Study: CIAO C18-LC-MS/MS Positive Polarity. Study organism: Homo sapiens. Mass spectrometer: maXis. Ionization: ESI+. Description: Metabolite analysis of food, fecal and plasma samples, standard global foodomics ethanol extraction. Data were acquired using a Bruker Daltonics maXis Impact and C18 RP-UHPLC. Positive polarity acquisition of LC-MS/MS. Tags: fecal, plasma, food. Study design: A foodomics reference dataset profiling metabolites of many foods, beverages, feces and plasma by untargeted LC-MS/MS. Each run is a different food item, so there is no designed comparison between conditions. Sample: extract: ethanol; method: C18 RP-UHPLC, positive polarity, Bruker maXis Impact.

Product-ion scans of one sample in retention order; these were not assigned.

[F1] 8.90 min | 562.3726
<peaks>
97.0645 : 7
123.0410 : 8
123.0800 : 6
137.0577 : 6
139.0747 : 5
181.0829 : 7
197.0793 : 6
209.0775 : 6
223.0947 : 5
255.1232 : 5
265.2527 : 7
329.1567 : 6
559.4306 : 10
562.3722 : 100
</peaks>

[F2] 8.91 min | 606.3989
<peaks>
123.0408 : 16
123.0813 : 12
137.0584 : 16
181.0839 : 14
195.0997 : 12
197.0796 : 20
209.0801 : 12
237.1087 : 13
251.1275 : 12
255.1244 : 13
269.1389 : 11
329.1579 : 17
603.4206 : 13
606.3989 : 100
</peaks>

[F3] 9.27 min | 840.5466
<peaks>
97.0647 : 2
113.0590 : 2
123.0418 : 3
137.0578 : 3
179.1046 : 2
181.0863 : 2
197.0800 : 3
209.0782 : 2
237.1097 : 2
255.1204 : 3
267.1235 : 2
443.2313 : 3
461.2331 : 2
840.5466 : 100
</peaks>

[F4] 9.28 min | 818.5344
<peaks>
123.0413 : 3
123.0798 : 2
133.0863 : 2
137.0577 : 2
177.1133 : 2
195.1012 : 2
197.0781 : 3
209.0790 : 2
211.0955 : 2
223.0952 : 2
255.1219 : 3
295.1543 : 2
443.2269 : 2
818.5333 : 100
</peaks>

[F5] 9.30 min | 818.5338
<peaks>
89.0595 : 2
123.0423 : 5
123.0807 : 3
137.0574 : 2
181.0829 : 3
197.0796 : 4
209.0804 : 4
235.1325 : 2
255.1232 : 3
267.1245 : 2
403.2002 : 3
441.2139 : 2
459.2215 : 3
818.5328 : 100
</peaks>

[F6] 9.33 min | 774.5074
<peaks>
89.0590 : 2
123.0420 : 2
133.0863 : 2
137.0571 : 2
144.0763 : 1
177.1126 : 1
181.0842 : 1
188.1039 : 1
195.1008 : 1
197.0790 : 1
209.0788 : 1
329.1612 : 1
415.1969 : 1
774.5073 : 100
</peaks>

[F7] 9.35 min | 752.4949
<peaks>
89.0592 : 2
123.0420 : 2
123.0798 : 1
133.0860 : 2
137.0572 : 1
166.0911 : 1
177.1132 : 1
181.0859 : 1
197.0802 : 1
209.0799 : 1
223.0958 : 1
255.1212 : 1
329.1578 : 1
752.4937 : 100
</peaks>

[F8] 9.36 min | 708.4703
<peaks>
89.0599 : 2
123.0420 : 2
124.0840 : 1
133.0865 : 3
177.1131 : 2
179.1072 : 1
181.0841 : 1
193.0852 : 1
207.0966 : 1
237.1094 : 1
255.1221 : 1
329.1599 : 2
385.1824 : 1
708.4673 : 100
</peaks>

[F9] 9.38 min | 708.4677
<peaks>
89.0586 : 1
123.0423 : 1
133.0862 : 2
166.0924 : 1
177.1131 : 2
181.0840 : 1
197.0790 : 1
209.0788 : 1
255.1198 : 1
329.1588 : 1
377.2138 : 1
381.1859 : 1
694.5825 : 1
708.4676 : 100
</peaks>

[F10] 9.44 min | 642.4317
<peaks>
89.0602 : 1
123.0423 : 1
123.0804 : 1
133.0878 : 2
177.1146 : 1
181.0863 : 1
197.0809 : 1
209.0805 : 2
237.1121 : 1
255.1242 : 1
311.1493 : 1
329.1605 : 2
341.1581 : 1
642.4306 : 100
</peaks>

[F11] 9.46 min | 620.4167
<peaks>
289.9460 : 4
331.9568 : 9
351.9632 : 7
393.9747 : 15
413.9805 : 11
415.9765 : 9
455.9915 : 15
457.9874 : 5
475.9971 : 15
477.9947 : 28
540.0114 : 70
541.0139 : 8
558.0220 : 24
620.4163 : 100
</peaks>

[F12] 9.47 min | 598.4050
<peaks>
89.0600 : 2
123.0417 : 3
133.0870 : 2
137.0587 : 2
181.0849 : 2
193.0862 : 1
195.1014 : 1
197.0798 : 2
209.0802 : 2
237.1111 : 1
255.1228 : 2
295.1531 : 1
329.1584 : 3
598.4021 : 100
</peaks>

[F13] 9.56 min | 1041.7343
<peaks>
97.0655 : 1
123.0433 : 2
123.0823 : 1
137.0582 : 1
181.0866 : 1
193.0833 : 1
197.0777 : 1
209.0789 : 1
221.1146 : 1
237.1129 : 1
269.1372 : 1
563.2740 : 1
622.0361 : 2
1041.7354 : 100
</peaks>

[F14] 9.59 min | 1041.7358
<peaks>
99.0450 : 5
101.0586 : 3
123.0427 : 5
123.0788 : 7
137.0578 : 5
139.0736 : 4
181.0853 : 5
193.0808 : 3
195.0978 : 4
197.0776 : 5
237.1103 : 5
622.0370 : 7
1039.5166 : 4
1041.7356 : 100
</peaks>

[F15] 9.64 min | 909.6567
<peaks>
123.0416 : 6
139.0750 : 3
181.0835 : 4
195.1004 : 4
197.0780 : 5
209.0809 : 4
253.1056 : 4
255.1207 : 5
267.1259 : 4
271.1158 : 3
329.1600 : 3
622.0380 : 3
907.4731 : 4
909.6553 : 100
</peaks>

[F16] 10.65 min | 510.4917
<peaks>
109.1019 : 5
123.0413 : 4
123.0800 : 5
123.1155 : 5
124.0868 : 5
181.0842 : 4
208.2067 : 6
209.0791 : 5
224.2384 : 12
236.2383 : 100
237.2416 : 18
254.2497 : 17
264.2693 : 21
265.2738 : 4
</peaks>

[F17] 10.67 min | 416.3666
<peaks>
122.0715 : 3
123.0800 : 5
135.0801 : 3
149.0960 : 2
150.0679 : 26
151.0755 : 100
152.0810 : 15
163.0751 : 3
164.0836 : 3
165.0907 : 2
177.0912 : 6
191.1070 : 25
192.1096 : 4
416.3661 : 33
</peaks>

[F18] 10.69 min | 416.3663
<peaks>
122.0725 : 4
123.0802 : 4
138.0670 : 3
150.0679 : 27
151.0754 : 100
152.0807 : 16
163.0753 : 3
164.0830 : 3
177.0909 : 6
191.1071 : 24
192.1107 : 3
205.1230 : 3
416.3663 : 28
</peaks>

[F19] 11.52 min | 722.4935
<peaks>
439.2058 : 18
440.2125 : 5
495.2684 : 91
496.2721 : 27
551.3301 : 100
552.3340 : 40
553.3396 : 8
607.3930 : 87
608.3971 : 33
609.3994 : 7
663.4559 : 56
664.4588 : 26
665.4634 : 5
685.4402 : 17
</peaks>

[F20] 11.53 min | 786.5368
<peaks>
122.0960 : 4
123.0813 : 5
124.0867 : 100
125.0895 : 9
439.2093 : 4
495.2677 : 26
496.2715 : 10
551.3298 : 41
552.3339 : 15
607.3936 : 48
608.3951 : 19
663.4565 : 41
664.4581 : 18
665.4612 : 5
</peaks>

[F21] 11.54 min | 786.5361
<peaks>
122.0966 : 5
124.0866 : 100
125.0892 : 10
439.2062 : 5
495.2677 : 35
496.2721 : 13
551.3311 : 40
552.3335 : 15
553.3405 : 3
607.3928 : 42
608.3959 : 17
663.4556 : 33
664.4574 : 16
665.4597 : 4
</peaks>

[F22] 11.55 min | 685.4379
<peaks>
97.0651 : 3
123.0406 : 2
123.0815 : 3
124.0867 : 2
137.0950 : 2
181.0844 : 2
195.1006 : 2
209.0791 : 2
237.1113 : 2
295.1519 : 2
313.1648 : 2
329.1577 : 3
369.1893 : 2
685.4382 : 100
</peaks>

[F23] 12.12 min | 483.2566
<peaks>
123.0414 : 65
123.0807 : 29
124.0870 : 100
179.1051 : 20
181.0832 : 41
193.0845 : 25
195.1006 : 25
209.0762 : 20
223.0940 : 25
235.1314 : 23
237.1118 : 24
239.0887 : 20
255.1200 : 23
481.2485 : 22
</peaks>

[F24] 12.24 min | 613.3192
<peaks>
123.0417 : 78
137.0587 : 54
181.0823 : 69
193.0845 : 37
197.0808 : 46
209.0789 : 48
223.0945 : 34
237.1101 : 49
253.1045 : 39
255.1215 : 56
311.1474 : 47
313.1620 : 61
329.1581 : 100
341.1573 : 42
</peaks>

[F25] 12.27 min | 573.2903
<peaks>
123.0408 : 44
137.0564 : 34
179.0671 : 19
181.0837 : 42
183.0635 : 34
195.1005 : 39
197.0780 : 44
211.0937 : 20
237.1103 : 24
255.1199 : 46
267.1214 : 32
269.1367 : 22
313.1638 : 21
329.1584 : 100
</peaks>

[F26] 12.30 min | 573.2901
<peaks>
123.0419 : 59
137.0569 : 36
181.0844 : 54
183.0634 : 34
195.0988 : 28
197.0792 : 43
209.0784 : 40
211.0929 : 26
237.1096 : 22
255.1227 : 54
311.1472 : 28
313.1636 : 30
329.1583 : 100
573.2945 : 22
</peaks>

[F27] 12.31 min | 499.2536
<peaks>
123.0423 : 100
137.0573 : 45
179.1059 : 30
181.0839 : 55
183.0648 : 27
195.0999 : 31
197.0797 : 31
209.0796 : 24
235.1338 : 20
237.1114 : 29
255.1229 : 71
267.1236 : 24
295.1519 : 29
499.2513 : 20
</peaks>

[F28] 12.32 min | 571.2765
<peaks>
123.0406 : 74
137.0570 : 42
181.0844 : 68
183.0638 : 39
195.1025 : 33
197.0800 : 38
209.0789 : 31
223.0930 : 29
237.1095 : 31
255.1200 : 42
267.1192 : 33
313.1657 : 44
329.1581 : 100
569.2933 : 34
</peaks>

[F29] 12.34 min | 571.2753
<peaks>
123.0420 : 100
137.0578 : 71
181.0837 : 83
183.0625 : 39
195.0992 : 49
197.0786 : 48
209.0799 : 62
211.0964 : 37
223.0936 : 35
237.1100 : 51
255.1210 : 70
267.1210 : 35
313.1624 : 36
329.1580 : 91
</peaks>

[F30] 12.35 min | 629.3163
<peaks>
123.0414 : 64
137.0571 : 27
181.0841 : 30
183.0641 : 20
195.0998 : 21
197.0791 : 38
209.0777 : 36
237.1109 : 23
255.1215 : 51
313.1632 : 37
323.1458 : 23
325.1620 : 28
329.1590 : 100
341.1596 : 27
</peaks>

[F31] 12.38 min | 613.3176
<peaks>
123.0421 : 54
137.0564 : 44
181.0840 : 56
195.0985 : 35
209.0793 : 43
237.1124 : 42
255.1222 : 35
309.1307 : 34
311.1483 : 39
313.1629 : 51
323.1481 : 31
325.1628 : 31
329.1588 : 100
341.1589 : 31
</peaks>

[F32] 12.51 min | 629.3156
<peaks>
123.0418 : 56
137.0584 : 28
181.0830 : 41
183.0632 : 26
195.0992 : 23
197.0784 : 27
209.0786 : 40
253.1042 : 21
255.1212 : 48
267.1211 : 25
313.1635 : 22
323.1481 : 27
329.1596 : 100
341.1616 : 22
</peaks>

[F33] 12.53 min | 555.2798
<peaks>
123.0416 : 100
137.0572 : 54
181.0849 : 75
193.0854 : 39
195.0989 : 61
197.0782 : 42
209.0789 : 80
211.0949 : 39
237.1100 : 61
253.1063 : 39
255.1230 : 41
267.1222 : 39
295.1505 : 45
311.1478 : 52
</peaks>

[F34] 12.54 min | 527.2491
<peaks>
121.0627 : 29
123.0412 : 100
181.0834 : 42
197.0775 : 40
209.0776 : 40
211.0945 : 30
223.0948 : 54
237.1102 : 50
255.1203 : 32
267.1208 : 46
281.1372 : 27
325.1653 : 30
329.1621 : 30
525.3011 : 25
</peaks>

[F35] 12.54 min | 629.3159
<peaks>
123.0420 : 81
137.0580 : 26
181.0847 : 41
183.0629 : 29
195.1000 : 26
197.0777 : 29
209.0786 : 40
255.1205 : 54
295.1544 : 22
311.1458 : 26
313.1632 : 34
325.1615 : 32
329.1582 : 100
341.1572 : 24
</peaks>

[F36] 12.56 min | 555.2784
<peaks>
123.0418 : 100
137.0571 : 51
181.0843 : 82
195.0990 : 40
197.0779 : 35
209.0789 : 48
237.1111 : 37
251.1266 : 40
253.1043 : 36
255.1214 : 35
295.1515 : 42
311.1486 : 31
313.1626 : 40
553.3002 : 34
</peaks>

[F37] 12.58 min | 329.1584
<peaks>
95.0476 : 19
121.0624 : 14
123.0423 : 44
137.0567 : 29
138.0626 : 16
165.0525 : 19
181.0846 : 38
183.0637 : 100
195.0973 : 15
197.0807 : 27
255.1211 : 87
256.1234 : 12
327.1750 : 12
329.1589 : 39
</peaks>

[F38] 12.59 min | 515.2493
<peaks>
123.0421 : 100
137.0575 : 48
181.0850 : 69
183.0638 : 29
195.0992 : 34
197.0790 : 64
209.0782 : 56
211.0946 : 37
223.0946 : 37
235.1300 : 27
237.1108 : 38
253.1068 : 28
255.1194 : 50
295.1513 : 32
</peaks>

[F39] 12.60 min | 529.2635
<peaks>
123.0421 : 100
137.0579 : 30
181.0830 : 46
183.0642 : 28
193.0834 : 38
195.0989 : 27
197.0800 : 34
209.0790 : 58
223.0931 : 26
237.1120 : 27
255.1214 : 41
267.1204 : 40
283.1169 : 24
529.2671 : 22
</peaks>

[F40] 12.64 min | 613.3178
<peaks>
123.0413 : 72
137.0578 : 36
181.0850 : 48
193.0838 : 29
195.0996 : 48
197.0795 : 31
209.0800 : 37
223.0938 : 25
237.1089 : 35
255.1201 : 34
311.1475 : 32
313.1654 : 40
329.1578 : 100
341.1592 : 33
</peaks>

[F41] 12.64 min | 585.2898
<peaks>
123.0416 : 73
137.0568 : 37
181.0828 : 50
183.0641 : 25
193.0842 : 28
195.1004 : 28
197.0786 : 41
209.0783 : 63
223.0941 : 31
237.1104 : 31
255.1209 : 25
329.1589 : 100
341.1589 : 27
585.2879 : 26
</peaks>

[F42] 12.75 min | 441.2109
<peaks>
123.0418 : 100
137.0571 : 29
179.1049 : 29
181.0837 : 60
183.0637 : 38
195.0977 : 31
197.0792 : 33
209.0782 : 42
223.0959 : 40
235.1302 : 31
237.1104 : 42
255.1218 : 64
311.1496 : 30
439.2289 : 31
</peaks>

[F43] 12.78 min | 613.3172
<peaks>
123.0417 : 68
179.0680 : 40
181.0838 : 82
193.0828 : 38
195.0988 : 39
197.0792 : 73
209.0808 : 70
223.0959 : 49
255.1211 : 67
267.1224 : 39
313.1639 : 64
329.1593 : 100
341.1569 : 44
353.1612 : 36
</peaks>

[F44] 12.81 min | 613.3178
<peaks>
123.0415 : 84
137.0574 : 36
181.0838 : 53
195.0996 : 37
197.0803 : 35
209.0805 : 34
223.0954 : 27
237.1113 : 40
255.1200 : 41
311.1461 : 45
313.1628 : 58
329.1586 : 100
341.1593 : 36
369.1888 : 31
</peaks>

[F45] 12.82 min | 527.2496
<peaks>
123.0419 : 100
137.0571 : 39
179.1056 : 38
181.0817 : 85
195.0985 : 63
197.0784 : 36
209.0787 : 84
223.0958 : 46
237.1105 : 44
255.1219 : 43
267.1214 : 49
281.1364 : 38
283.1166 : 33
329.1598 : 31
</peaks>

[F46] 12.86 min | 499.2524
<peaks>
123.0420 : 100
137.0588 : 35
179.1050 : 37
181.0835 : 83
183.0625 : 40
195.0991 : 52
197.0779 : 52
209.0790 : 70
223.0948 : 50
237.1093 : 68
253.1037 : 39
255.1222 : 80
267.1195 : 44
499.2495 : 35
</peaks>

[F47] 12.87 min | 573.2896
<peaks>
123.0416 : 79
137.0567 : 47
179.0687 : 31
181.0842 : 80
183.0638 : 38
195.0989 : 39
197.0787 : 70
209.0790 : 46
223.0947 : 41
255.1208 : 82
267.1213 : 37
311.1484 : 45
313.1604 : 39
329.1569 : 100
</peaks>

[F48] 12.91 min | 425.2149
<peaks>
123.0416 : 100
137.0567 : 42
163.0747 : 39
181.0841 : 50
193.0841 : 66
195.0993 : 55
209.0793 : 83
223.0928 : 62
237.1094 : 72
293.1370 : 52
295.1512 : 60
365.1956 : 41
423.2015 : 36
425.2171 : 64
</peaks>

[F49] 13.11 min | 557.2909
<peaks>
123.0420 : 100
137.0576 : 66
181.0826 : 78
193.0819 : 37
195.0989 : 53
197.0782 : 66
209.0781 : 62
237.1091 : 58
255.1199 : 61
267.1196 : 39
295.1514 : 47
313.1613 : 50
555.2794 : 42
557.2883 : 45
</peaks>
